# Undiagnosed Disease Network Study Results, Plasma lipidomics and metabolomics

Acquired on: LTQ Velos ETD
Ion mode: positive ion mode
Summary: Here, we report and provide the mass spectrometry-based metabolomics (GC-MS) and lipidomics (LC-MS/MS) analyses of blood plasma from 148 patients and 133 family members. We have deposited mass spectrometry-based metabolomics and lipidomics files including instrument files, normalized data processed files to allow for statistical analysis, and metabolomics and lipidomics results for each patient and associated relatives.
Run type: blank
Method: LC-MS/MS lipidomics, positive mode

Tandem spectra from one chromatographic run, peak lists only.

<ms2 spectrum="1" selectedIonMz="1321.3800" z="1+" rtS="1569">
<masses>353.0261 430.1205 705.5211 877.3025 884.7633 1233.3979 1247.8690 1261.6376 1262.6816 1264.5326 1266.4958 1269.5328 1276.6826 1285.4542 1286.6735 1312.6357</masses>
<heights>17 18 66 11 76 25 36 33 49 100 15 40 50 25 13 26</heights>
</ms2>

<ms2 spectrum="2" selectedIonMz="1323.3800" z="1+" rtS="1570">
<masses>281.1320 341.2009 355.1194 429.1232 563.0322 659.6656 887.7446 1080.0496 1123.3733 1224.8295 1249.1549 1261.7487 1262.5552 1265.1370 1269.0793 1275.7200 1281.7115 1283.9559 1285.8108 1287.0040 1288.6161 1316.9098</masses>
<heights>31 27 53 100 31 34 41 41 26 84 30 99 45 46 34 35 55 25 91 26 51 37</heights>
</ms2>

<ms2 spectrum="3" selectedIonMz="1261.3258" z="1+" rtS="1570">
<masses>355.1231 429.1965 591.7777 1042.6110 1057.6510 1130.0831 1157.0555 1166.6573 1174.2622 1201.9503 1203.8300 1207.2524 1209.3131 1213.5133 1216.6122 1222.7920 1224.4335 1225.7203 1232.7865 1244.1375 1245.6139 1258.4512</masses>
<heights>43 28 12 12 11 12 12 11 16 19 32 13 24 23 14 15 20 16 10 100 27 11</heights>
</ms2>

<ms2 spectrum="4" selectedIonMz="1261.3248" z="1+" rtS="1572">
<masses>773.5825 782.9171 791.7855 920.9276 969.3571 1014.0486 1032.1957 1103.2444 1116.2115 1154.3918 1172.9520 1201.4348 1209.1240 1220.6421 1225.2444 1226.7488 1229.3649 1231.4551 1234.6176 1242.8810 1244.0531 1247.7970</masses>
<heights>10 10 10 9 8 8 12 15 10 8 16 28 14 11 10 10 14 14 11 88 100 18</heights>
</ms2>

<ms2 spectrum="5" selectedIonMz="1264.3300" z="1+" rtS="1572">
<masses>341.1253 355.0454 681.3967 1008.1842 1021.6169 1098.5116 1102.1990 1177.0392 1179.4563 1194.3956 1204.6071 1210.0482 1212.8472 1220.1517 1221.5526 1225.1891 1227.9504 1228.9220 1233.0356 1246.4117 1254.3503 1258.8080</masses>
<heights>18 23 22 17 30 25 16 100 19 19 21 20 35 22 31 37 47 32 16 70 18 36</heights>
</ms2>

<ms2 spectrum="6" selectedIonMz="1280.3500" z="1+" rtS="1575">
<masses>281.0612 282.1167 283.1803 298.9717 326.9480 341.1053 342.0524 342.9791 355.0685 356.0858 357.1381 416.0120 429.1597 430.0483 431.0221 432.1085 433.2154 503.1158 504.0772 505.1033 506.2021 1263.2394</masses>
<heights>37 21 18 19 26 39 29 27 100 83 96 21 92 65 98 31 23 44 59 41 24 38</heights>
</ms2>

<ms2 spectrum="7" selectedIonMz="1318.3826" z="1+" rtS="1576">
<masses>441.5104 933.5029 969.6229 1108.0062 1160.3921 1258.4570 1261.4001 1262.9987 1263.7247 1264.3616 1265.2144 1266.7701 1271.2412 1273.6737 1280.6304 1289.5947 1293.1016 1294.9193 1300.7228 1302.7086 1303.3135 1306.0120</masses>
<heights>55 41 70 58 83 49 29 42 78 40 33 63 28 32 68 70 50 51 52 100 68 28</heights>
</ms2>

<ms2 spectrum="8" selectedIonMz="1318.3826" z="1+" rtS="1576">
<masses>927.7170 981.3292 1033.7664 1220.5826 1246.1377 1258.2977 1259.5851 1260.3457 1263.0924 1263.7296 1264.5986 1266.5693 1270.4390 1272.5016 1274.3894 1276.5464 1278.6786 1290.6768 1295.5133 1298.4329 1305.8717 1318.3635</masses>
<heights>17 20 17 40 16 23 38 23 13 14 18 32 27 13 12 22 28 18 23 32 16 100</heights>
</ms2>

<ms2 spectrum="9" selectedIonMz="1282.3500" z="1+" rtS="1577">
<masses>149.0455 509.4145 622.1176 698.3586 725.1063 751.1210 830.1957 1063.4802 1115.0288 1180.3307</masses>
<heights>100 44 40 42 39 36 50 54 54 40</heights>
</ms2>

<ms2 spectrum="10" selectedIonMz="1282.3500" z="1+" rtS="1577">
<masses>281.0702 282.1151 283.0677 284.1514 342.9898 355.1931 356.1506 357.0694 358.1252 359.3099 430.2405 431.1596 432.1746 433.1345 434.1066 502.9634 504.2559 505.2229 507.1077 1225.0559 1248.8193 1265.3148</masses>
<heights>23 30 25 21 21 61 79 93 42 46 40 100 92 40 28 26 35 65 31 28 21 59</heights>
</ms2>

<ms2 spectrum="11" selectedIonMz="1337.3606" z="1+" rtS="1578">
<masses>281.0958 282.1111 283.0154 299.0333 324.9730 326.0087 326.9886 329.1353 341.0360 342.1223 343.1573 355.1011 356.0836 357.0506 358.9808 415.1223 429.1054 430.0838 431.0938 503.1088 504.1240 505.1553</masses>
<heights>26 12 4 7 16 6 7 4 28 11 11 78 29 25 12 5 100 36 34 34 21 17</heights>
</ms2>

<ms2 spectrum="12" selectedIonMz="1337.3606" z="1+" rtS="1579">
<masses>281.0829 281.9453 295.0527 299.0830 324.9512 326.0950 327.0168 341.0375 342.0620 355.1126 356.1481 359.0863 369.1683 415.0415 416.0690 429.1161 430.0962 503.1504 504.1772 577.0976 1249.3000 1276.6462</masses>
<heights>30 4 4 5 10 5 7 39 13 87 42 7 4 10 6 100 35 42 17 4 4 4</heights>
</ms2>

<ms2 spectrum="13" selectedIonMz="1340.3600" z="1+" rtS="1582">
<masses>281.0182 283.0436 327.0489 341.0588 343.0917 355.1139 356.1629 357.1094 358.1215 359.1006 429.2300 430.0941 431.1254 432.2028 433.2504 503.2251 504.3177 505.1589 1252.0901 1253.1075 1323.0056 1325.8671</masses>
<heights>17 14 17 26 21 61 53 41 19 21 66 52 100 21 15 28 21 37 19 20 16 21</heights>
</ms2>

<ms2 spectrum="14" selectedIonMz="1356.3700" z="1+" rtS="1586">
<masses>283.1442 326.9795 341.0286 342.0912 343.0016 355.0476 356.0904 357.0605 358.0289 359.0906 429.1075 430.2216 431.0686 432.0666 433.0792 503.1636 504.1494 505.2605 506.1001 507.1728 1338.4513 1356.3817</masses>
<heights>2 1 3 2 2 5 4 7 2 2 5 5 8 2 3 1 2 2 3 1 1 100</heights>
</ms2>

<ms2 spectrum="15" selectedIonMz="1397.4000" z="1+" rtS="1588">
<masses>355.2099 415.2219 429.2228 430.1711 465.2560 489.1120 503.1938 509.1676 559.6122 1008.5223 1095.2299 1147.0898 1239.3740 1335.6814 1336.6606 1355.7128 1356.4706 1364.6777 1365.7074 1367.7648 1383.5680 1389.6074</masses>
<heights>71 58 82 100 30 51 31 55 45 42 36 36 36 35 36 90 46 31 50 37 32 60</heights>
</ms2>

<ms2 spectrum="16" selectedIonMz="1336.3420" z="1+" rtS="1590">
<masses>429.1928 430.2379 609.2581 676.8132 883.9443 899.5966 1103.0945 1190.0952 1192.8147 1249.1241 1277.1841 1277.9050 1278.7596 1279.8893 1282.5081 1292.9829 1294.4910 1301.5663 1319.2797 1319.9844 1320.7458 1322.7346</masses>
<heights>36 27 22 21 29 21 24 20 21 57 42 27 27 30 28 43 40 72 86 100 30 26</heights>
</ms2>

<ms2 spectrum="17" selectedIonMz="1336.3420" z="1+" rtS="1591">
<masses>341.0931 355.1594 429.1943 681.1901 989.6324 1051.8451 1083.4519 1193.0059 1206.8075 1248.1080 1250.5469 1274.4435 1276.4674 1279.6702 1292.1570 1300.3691 1307.9240 1309.6599 1313.6855 1316.7620 1318.2314 1319.0189</masses>
<heights>19 23 20 18 21 34 17 17 26 81 18 41 34 29 17 47 20 24 17 20 100 47</heights>
</ms2>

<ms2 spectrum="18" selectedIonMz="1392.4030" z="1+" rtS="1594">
<masses>952.5302 1105.2189 1234.3455 1273.5444 1318.7755 1330.9486 1336.6746 1345.8633 1351.6078 1356.6562 1358.2651 1361.9464 1362.8983 1363.6696 1364.4526 1365.8118 1369.8646 1375.7959 1382.6234 1384.4713 1386.4597 1392.4086</masses>
<heights>13 14 10 15 12 12 14 19 14 18 9 21 20 10 12 28 8 84 25 22 10 100</heights>
</ms2>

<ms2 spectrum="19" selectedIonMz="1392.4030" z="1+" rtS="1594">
<masses>439.1829 677.2289 852.6216 975.8289 1149.9174 1285.2258 1292.4027 1323.6938 1334.6840 1337.6368 1340.3921 1341.6709 1342.9073 1354.0477 1358.5355 1361.2532 1362.9518 1371.4031 1374.1879 1375.2373 1378.5248 1379.5796</masses>
<heights>35 25 33 28 26 30 41 45 73 57 34 64 52 26 100 57 57 33 74 91 25 41</heights>
</ms2>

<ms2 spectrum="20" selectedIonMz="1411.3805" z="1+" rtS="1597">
<masses>325.0480 327.0623 341.0226 342.1035 342.9412 355.0879 356.0553 357.0609 359.0039 369.1889 415.1045 416.1228 429.1166 430.1019 431.1429 503.1914 504.2104 505.1243 577.1837 1324.5981 1376.2511 1394.1460</masses>
<heights>16 7 29 5 11 76 26 21 12 6 11 7 100 52 32 32 21 23 6 5 8 7</heights>
</ms2>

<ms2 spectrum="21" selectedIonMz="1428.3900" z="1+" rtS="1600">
<masses>147.0658 149.0453 221.0848 222.0853 225.0436 226.0434 239.0955 281.0517 282.0529 283.0492 285.0097 299.0627 300.0624 301.0600 341.0186 342.0215 343.0183 344.9760 355.0711 356.0722 359.0286 360.0304</masses>
<heights>25 98 100 26 90 30 26 87 43 28 56 82 25 27 56 34 27 31 36 30 48 27</heights>
</ms2>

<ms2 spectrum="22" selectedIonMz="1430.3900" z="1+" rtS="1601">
<masses>325.1596 327.0629 341.0253 342.0926 343.0365 344.0474 355.0722 356.1448 357.0702 358.0667 359.1116 429.1153 430.2031 431.0880 432.1464 433.1533 503.2424 504.0626 505.0982 506.1322 507.1496 1395.8982</masses>
<heights>13 19 22 22 25 14 67 57 64 28 23 80 60 100 41 21 24 28 49 23 29 15</heights>
</ms2>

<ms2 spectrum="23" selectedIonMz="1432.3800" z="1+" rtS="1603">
<masses>355.0875 356.2076 357.0742 358.0729 359.1075 429.0494 430.0344 431.1586 432.0819 433.0693 506.0867 1432.3777</masses>
<heights>1 1 1 1 1 1 1 2 1 1 1 100</heights>
</ms2>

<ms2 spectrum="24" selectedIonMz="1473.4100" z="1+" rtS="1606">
<masses>744.6088 874.8024 909.3269 1088.7845 1261.5079 1337.0752 1342.0654 1373.1527 1385.1315 1407.0471 1409.4839 1412.0861 1414.7006 1415.4530 1416.9479 1418.3474 1420.7202 1428.5996 1450.8265 1454.9430 1456.7146 1466.3910</masses>
<heights>20 41 46 45 32 38 41 32 72 35 60 28 64 55 72 57 58 69 22 100 34 22</heights>
</ms2>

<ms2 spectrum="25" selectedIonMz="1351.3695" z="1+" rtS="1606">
<masses>281.0387 282.1039 283.0297 324.9753 327.0285 341.0034 341.9971 343.0486 355.0392 356.0402 357.1460 359.0310 415.0555 429.0807 430.1131 431.0669 503.1469 504.1486 505.1020 1333.9056 1334.5226 1335.2975</masses>
<heights>16 6 5 14 9 30 15 7 100 35 17 8 7 81 42 27 29 17 17 13 6 14</heights>
</ms2>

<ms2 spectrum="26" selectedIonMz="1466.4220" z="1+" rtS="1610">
<masses>688.2144 947.6565 1049.4882 1211.1069 1223.2798 1404.4795 1412.3650 1414.3783 1415.4542 1417.3516 1423.8208 1429.3412 1443.4036 1444.2866 1445.4147 1448.3000 1449.4175 1450.2001 1451.2120 1458.3075 1459.2433 1463.2601</masses>
<heights>15 53 32 14 22 21 100 38 52 18 25 33 20 24 15 24 96 30 23 22 26 39</heights>
</ms2>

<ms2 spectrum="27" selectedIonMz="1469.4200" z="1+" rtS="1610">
<masses>870.9167 1071.8192 1270.0220 1289.2159 1399.7051 1401.6693 1402.7750 1406.7780 1408.7988 1410.3655 1414.4956 1423.6694 1424.3986 1427.1498 1428.1487 1430.1095 1446.5970 1450.2937 1452.0585 1454.6138 1459.6896 1461.3796</masses>
<heights>24 56 87 35 72 43 31 61 35 72 51 100 22 33 72 29 24 38 24 77 34 72</heights>
</ms2>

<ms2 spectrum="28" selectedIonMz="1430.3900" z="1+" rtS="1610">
<masses>325.0978 326.9585 341.0201 342.1481 344.1188 355.1698 356.1505 357.1273 358.1138 359.2212 429.2104 430.3570 431.1552 432.1854 433.2047 503.3116 504.1786 505.3081 506.1586 1099.7041 1375.1309 1411.7827</masses>
<heights>18 23 39 37 19 49 52 56 19 21 76 55 100 32 17 30 24 39 24 15 14 24</heights>
</ms2>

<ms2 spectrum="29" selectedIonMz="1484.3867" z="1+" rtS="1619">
<masses>911.2866 1135.3811 1167.8823 1253.4796 1329.1390 1425.3866 1427.0623 1428.8506 1442.9187 1443.5730 1445.6537 1448.4249 1449.4552 1450.3024 1451.3026 1452.3459 1455.4199 1459.0892 1467.1128 1470.5126 1473.2888 1481.5266</masses>
<heights>26 39 26 27 30 56 62 39 47 23 22 34 52 46 42 23 23 29 100 23 32 27</heights>
</ms2>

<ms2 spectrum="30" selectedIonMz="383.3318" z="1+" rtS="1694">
<masses>123.1665 157.1074 163.1588 239.2380 247.2754 253.2232 257.2279 271.3078 281.0535 285.2313 295.1453 309.2954 311.2177 323.1952 325.2059 327.1194 337.2088 341.3202 347.2521 355.3313 365.3694 366.3686</masses>
<heights>6 9 9 6 10 13 5 7 5 5 10 6 6 22 8 21 7 6 7 5 100 7</heights>
</ms2>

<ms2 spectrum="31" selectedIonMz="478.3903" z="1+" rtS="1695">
<masses>221.0838 292.0654 295.2314 349.2672 390.4435 393.2369 415.2583 417.3244 418.2536 419.2818 420.1734 421.2196 433.2896 434.4062 435.2320 442.2948 443.3013 450.4023 459.3432 460.3481 461.2820 462.2711</masses>
<heights>7 6 5 5 7 14 6 12 30 22 17 22 12 9 10 16 26 6 22 97 100 7</heights>
</ms2>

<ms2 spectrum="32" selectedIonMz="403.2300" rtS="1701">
<masses>283.2639 284.2673 384.2291 385.2335</masses>
<heights>100 22 9 3</heights>
</ms2>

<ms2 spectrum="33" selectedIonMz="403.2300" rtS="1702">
<masses>283.2648 284.2700 329.1103 343.1540 357.1483 361.2267 384.3327 385.2797 386.1644</masses>
<heights>100 24 41 4 4 6 7 18 5</heights>
</ms2>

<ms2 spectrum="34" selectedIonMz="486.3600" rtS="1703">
<masses>101.0589 106.0500 152.0120 255.2459 326.2131</masses>
<heights>75 100 87 68 82</heights>
</ms2>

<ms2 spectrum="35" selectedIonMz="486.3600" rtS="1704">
<masses>283.2281 299.2097 337.2193 354.3886 360.3968 398.3045 399.2591 400.1130 401.2320 410.2212 423.2371 426.1652 428.3509 441.3432 442.3091 444.1528 449.8656 451.3211 458.2726 467.4263 468.3945 469.2890</masses>
<heights>3 3 3 4 6 6 100 4 10 4 6 17 20 5 5 4 4 5 3 8 50 58</heights>
</ms2>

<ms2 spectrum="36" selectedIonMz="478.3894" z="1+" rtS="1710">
<masses>337.3525 365.2287 390.3338 391.2926 393.2895 396.1382 401.3139 415.2709 417.2689 418.2602 419.2532 420.2206 421.1960 435.3435 437.1949 442.2455 443.2232 459.8085 460.4130 461.2891 462.3524 478.3903</masses>
<heights>7 6 6 13 13 6 7 7 13 37 26 16 19 10 8 12 33 53 75 100 7 100</heights>
</ms2>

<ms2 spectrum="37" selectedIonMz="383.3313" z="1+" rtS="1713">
<masses>137.1463 157.0990 163.1290 213.2402 225.1338 239.2602 251.1177 253.2144 271.2498 281.2043 295.1846 301.1833 309.2090 323.1834 325.1247 327.1179 337.2542 341.1991 347.3492 365.3290 366.3110 383.3355</masses>
<heights>2 3 2 1 1 2 2 3 2 1 3 1 2 6 2 5 2 1 1 25 2 100</heights>
</ms2>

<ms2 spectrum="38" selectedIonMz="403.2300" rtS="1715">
<masses>283.2945 284.2715 329.1325 343.1024 361.3335 384.3744 385.3624 386.2751</masses>
<heights>100 26 35 5 4 6 15 4</heights>
</ms2>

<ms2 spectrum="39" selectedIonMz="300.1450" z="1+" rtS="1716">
<masses>154.1274 199.1074 200.1711 215.2726 226.1530 232.9695 239.2685 240.0493 241.1271 242.2351 244.0894 254.2208 256.1788 258.2622 259.0471 264.1614 265.2165 268.2115 272.2935 281.2921 282.1903 283.1856</masses>
<heights>5 39 38 6 5 5 9 23 9 10 8 10 8 16 6 14 9 5 12 5 73 100</heights>
</ms2>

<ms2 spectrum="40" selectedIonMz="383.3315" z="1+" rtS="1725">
<masses>81.0162 123.1011 157.0694 163.1781 209.1544 229.0967 239.1913 245.2960 247.2363 251.0677 253.1348 271.3361 285.2747 295.1104 323.2056 325.1801 327.1080 337.2061 347.2488 355.3784 365.2767 366.2357</masses>
<heights>7 8 14 11 6 6 10 7 14 6 17 6 6 12 20 11 27 6 8 7 100 9</heights>
</ms2>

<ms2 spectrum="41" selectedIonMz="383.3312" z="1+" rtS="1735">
<masses>137.1598 163.1407 213.2017 239.1636 247.1805 253.1378 271.2598 281.1459 295.1557 301.2607 311.1969 323.1858 324.3785 325.2332 327.0891 337.3203 341.2551 347.1630 355.3170 364.4113 365.2924 366.3079</masses>
<heights>5 9 6 8 10 15 6 7 10 6 6 19 7 8 21 9 6 6 6 6 100 6</heights>
</ms2>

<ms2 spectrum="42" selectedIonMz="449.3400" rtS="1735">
<masses>123.0415 133.0863 149.0239 179.0285 183.0748 221.0559 263.1304 335.1246 360.2149 369.2963 389.1714 389.2256 402.6805 431.3138 431.3701</masses>
<heights>21 36 21 14 14 73 14 100 14 21 16 14 13 23 17</heights>
</ms2>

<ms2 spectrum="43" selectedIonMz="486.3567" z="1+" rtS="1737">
<masses>102.1277 123.0408 143.1056 166.9181 228.9411 255.2339 256.1610 265.0681 283.2631 343.1243 437.7983 478.3908</masses>
<heights>54 53 46 39 34 55 37 41 100 74 35 42</heights>
</ms2>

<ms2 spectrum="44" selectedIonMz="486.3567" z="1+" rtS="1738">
<masses>283.2934 311.3024 337.0208 365.0006 367.3138 398.3924 399.2526 400.1965 401.1307 402.0161 423.3832 426.3151 428.3031 429.2458 441.2825 442.2147 450.3409 451.3553 467.3466 468.3965 469.3449 477.3604</masses>
<heights>4 6 4 4 5 7 100 3 10 3 4 10 11 3 4 5 7 8 8 51 41 3</heights>
</ms2>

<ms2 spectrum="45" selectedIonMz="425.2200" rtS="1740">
<masses>237.2104 265.1522 267.2385 279.0017 281.1510 293.1994 295.1188 309.2634 311.2318 337.2643 343.2054 351.2327 365.1715 366.1279 367.1615 379.2634 381.3285 383.2502 389.2003 406.4720 407.2958 408.3837</masses>
<heights>5 4 6 4 8 4 10 6 4 8 6 6 100 5 15 7 7 7 7 11 49 21</heights>
</ms2>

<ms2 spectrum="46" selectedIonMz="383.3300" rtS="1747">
<masses>123.0665 137.0771 156.9985 163.2050 183.1336 239.2322 247.1775 251.1194 253.1551 269.1461 271.2719 295.1473 301.3228 309.2893 323.2041 325.1325 327.0659 337.2547 347.2853 365.2563 366.1426 383.3263</masses>
<heights>2 1 3 2 1 2 3 2 3 1 2 3 1 2 5 2 5 2 2 27 3 100</heights>
</ms2>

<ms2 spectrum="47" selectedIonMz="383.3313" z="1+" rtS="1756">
<masses>123.1463 137.1004 157.1638 163.1974 209.1487 239.2507 247.2146 251.2394 253.2099 267.2054 269.2082 271.2020 295.1679 301.2486 309.2774 323.1506 325.2385 327.0693 347.2029 364.7053 365.3068 366.1741</masses>
<heights>7 6 13 11 6 10 12 7 21 7 7 10 21 9 8 23 8 26 11 12 100 7</heights>
</ms2>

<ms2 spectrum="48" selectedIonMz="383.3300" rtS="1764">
<masses>123.0268 137.0504 157.1270 225.1707 239.1641 247.2057 251.1017 253.1571 267.2762 271.2144 295.1784 301.1492 309.1950 323.1931 325.1298 327.0491 337.2272 341.2480 347.1803 365.2973 366.1507 383.3268</masses>
<heights>2 1 3 2 2 3 2 5 1 2 4 3 2 7 2 6 2 1 2 24 2 100</heights>
</ms2>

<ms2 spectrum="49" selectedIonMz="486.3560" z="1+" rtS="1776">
<masses>102.9422 117.9432 187.1323 208.1205 245.7279 250.1478 255.2310 265.1461 283.2627 311.2947 311.3410 362.9635 367.3630 446.9137</masses>
<heights>42 47 56 47 45 44 73 49 100 70 50 45 56 47</heights>
</ms2>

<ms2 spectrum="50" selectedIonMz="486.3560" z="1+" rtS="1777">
<masses>283.2110 292.1891 301.3478 311.3127 328.0944 369.1219 398.0345 399.2362 401.1070 412.3168 423.3699 426.2802 427.1595 428.2076 440.3449 442.0589 450.2239 451.2554 468.2093 469.2390 477.7891 486.3596</masses>
<heights>6 4 4 5 4 4 7 99 15 6 4 16 5 7 5 7 8 11 45 42 3 100</heights>
</ms2>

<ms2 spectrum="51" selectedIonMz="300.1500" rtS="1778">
<masses>195.1595 199.0654 200.1532 211.2306 212.1232 223.1928 225.1597 237.0486 239.2776 240.1795 241.2530 242.1832 243.2119 244.1559 254.2336 258.1817 258.9922 265.0783 272.1920 281.3434 282.2257 283.1714</masses>
<heights>6 64 46 5 5 5 7 7 8 21 9 10 5 9 13 8 7 6 9 9 82 100</heights>
</ms2>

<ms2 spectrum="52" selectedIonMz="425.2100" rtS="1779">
<masses>123.1166 223.1904 237.2325 239.1891 251.1641 253.1581 267.1060 281.1696 295.1970 309.2495 323.2051 337.2460 343.1977 351.1306 363.2037 365.1827 367.1183 383.2667 389.0142 406.4618 407.2868 408.2651</masses>
<heights>6 5 6 7 5 5 6 9 12 5 6 10 5 7 6 100 15 5 10 12 47 20</heights>
</ms2>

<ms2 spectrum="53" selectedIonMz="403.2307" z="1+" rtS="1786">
<masses>283.2598 284.2658 329.1118 384.3591 385.2928</masses>
<heights>100 24 20 5 9</heights>
</ms2>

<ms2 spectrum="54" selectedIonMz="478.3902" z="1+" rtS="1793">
<masses>307.1385 391.2899 393.0279 404.2500 415.1773 417.4240 418.2638 419.1890 420.1057 421.0929 433.4008 434.3875 435.2390 436.1984 437.0800 442.2348 443.1927 459.5264 460.4593 461.3847 469.4695 478.3957</masses>
<heights>10 9 16 7 8 11 31 26 21 15 7 8 8 7 7 9 24 26 87 74 8 100</heights>
</ms2>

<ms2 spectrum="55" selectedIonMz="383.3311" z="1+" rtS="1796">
<masses>123.1408 137.0947 157.0856 163.1711 239.2159 247.2564 253.2291 267.1346 281.2242 295.0717 301.2100 309.2903 311.2841 323.1637 325.2664 327.1212 337.3075 341.2024 347.3142 365.2273 366.1216 383.3338</masses>
<heights>2 2 3 3 2 3 4 2 2 3 2 2 2 7 2 6 2 2 2 27 2 100</heights>
</ms2>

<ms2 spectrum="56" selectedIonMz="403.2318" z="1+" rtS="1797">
<masses>283.2640 284.2674 384.2295</masses>
<heights>100 22 5</heights>
</ms2>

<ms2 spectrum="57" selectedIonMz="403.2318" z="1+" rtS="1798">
<masses>283.3069 284.2951 329.1369 384.4123 385.3007</masses>
<heights>100 25 23 5 12</heights>
</ms2>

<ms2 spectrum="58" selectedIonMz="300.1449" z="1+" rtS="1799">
<masses>123.1563 154.1846 169.1404 199.0656 200.1014 211.1837 225.2121 226.2411 240.1805 242.0674 243.0214 254.2041 255.3102 256.1426 258.1910 262.2867 264.0584 265.2521 272.3098 273.2583 282.0877 283.1918</masses>
<heights>4 4 3 51 36 3 8 5 19 7 6 12 4 5 12 3 7 4 7 5 71 100</heights>
</ms2>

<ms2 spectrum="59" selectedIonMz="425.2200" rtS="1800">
<masses>123.0426 233.1655 237.2014 239.1453 251.2300 267.2147 281.1350 295.2164 309.2550 311.2562 323.2595 337.2191 343.2663 351.2332 365.2253 367.2753 379.3014 383.2913 389.2746 406.4719 407.3158 408.3481</masses>
<heights>5 5 8 5 5 6 6 14 6 5 6 8 5 6 100 14 8 6 6 11 53 20</heights>
</ms2>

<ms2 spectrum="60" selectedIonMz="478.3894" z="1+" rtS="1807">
<masses>321.2591 337.3990 347.2478 348.3143 365.1868 389.4104 391.2726 393.0628 418.2309 419.2114 420.1501 421.1762 433.4105 435.2437 437.1144 442.2684 443.2418 459.5042 460.3820 461.3124 470.0397 478.3843</masses>
<heights>9 8 10 8 9 7 12 19 35 39 21 22 9 12 11 17 21 26 80 92 13 100</heights>
</ms2>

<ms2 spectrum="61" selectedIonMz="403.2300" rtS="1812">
<masses>283.2645 284.2338 329.1205 361.2635 384.3032 385.2720</masses>
<heights>100 25 27 3 5 12</heights>
</ms2>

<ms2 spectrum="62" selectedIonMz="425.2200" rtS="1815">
<masses>209.0436 237.1658 239.1470 267.2463 281.2198 293.2474 295.2108 309.1475 311.1898 323.2157 337.2929 343.1416 351.2909 365.2078 367.2711 369.1582 379.3037 383.1687 389.1576 406.4459 407.2884 408.3223</masses>
<heights>6 7 6 5 7 6 12 7 5 5 11 6 6 100 11 6 8 10 8 14 46 17</heights>
</ms2>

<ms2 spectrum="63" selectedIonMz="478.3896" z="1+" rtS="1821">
<masses>321.0474 361.3559 365.1574 391.3165 393.1693 394.0786 417.2953 418.2597 419.1980 420.2453 421.2979 433.3693 434.3039 435.2891 441.6718 442.3556 443.2773 459.4776 460.4467 461.3239 469.4700 478.3963</masses>
<heights>6 8 7 13 19 6 6 28 28 18 16 7 7 17 7 10 23 19 69 86 11 100</heights>
</ms2>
